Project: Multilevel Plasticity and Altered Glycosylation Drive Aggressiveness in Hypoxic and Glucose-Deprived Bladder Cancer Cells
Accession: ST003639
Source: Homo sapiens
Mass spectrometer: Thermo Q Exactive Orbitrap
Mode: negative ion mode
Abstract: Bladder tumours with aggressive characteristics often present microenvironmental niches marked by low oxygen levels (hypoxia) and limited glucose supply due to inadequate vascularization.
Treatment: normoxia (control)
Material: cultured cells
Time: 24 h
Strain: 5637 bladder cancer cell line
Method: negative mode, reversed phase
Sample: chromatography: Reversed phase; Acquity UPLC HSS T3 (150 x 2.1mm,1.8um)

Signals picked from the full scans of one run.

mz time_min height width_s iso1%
112.9805 11.15 1.2e5 14 -
134.8525 11.15 9.8e4 16 -
165.9346 11.15 8.7e4 71 -
145.0514 11.15 6.6e4 52 -
156.0307 11.15 4.9e4 14 -
299.2600 11.17 4.6e5 12 21
84.9501 11.17 3.7e5 52 -
317.2261 11.17 3.5e5 6 23
115.0028 11.17 3.3e5 100 -
112.9981 11.17 2.7e5 22 -
362.2560 11.17 1.8e5 10 -
377.2379 11.17 1.2e5 5 -
101.9327 11.17 6.8e4 30 -
202.9516 11.17 6.4e4 42 -
136.8855 11.17 5.9e4 12 -
335.2369 11.17 5.7e4 8 -
153.0220 11.17 5.2e4 47 -
327.2551 11.19 2.5e5 6 -
319.2651 11.19 1.9e5 5 -
160.9734 11.19 8.3e4 36 -
127.0253 11.19 8.2e4 32 -
134.8841 11.19 7.6e4 17 -
141.9285 11.19 5.7e4 16 -
161.0575 11.19 5.1e4 8 -
134.9111 11.22 8.9e4 17 -
113.0166 11.22 7.5e4 51 -
167.0014 11.22 6.6e4 22 -
146.9711 11.22 5.5e4 19 -
225.7961 11.22 4.6e4 26 -
146.9866 11.24 5.0e4 17 -
373.0971 11.26 5.0e4 12 -
357.2810 11.28 9.1e4 8 -
114.9889 11.28 8.3e4 44 -
180.9810 11.28 5.6e4 39 -
168.9807 11.28 5.3e4 32 -
294.9829 11.28 4.5e4 9 -
393.2790 11.30 6.0e5 5 19
167.9312 11.30 5.0e5 44 -
403.3076 11.30 3.9e5 5 -
128.9959 11.30 7.2e4 10 -
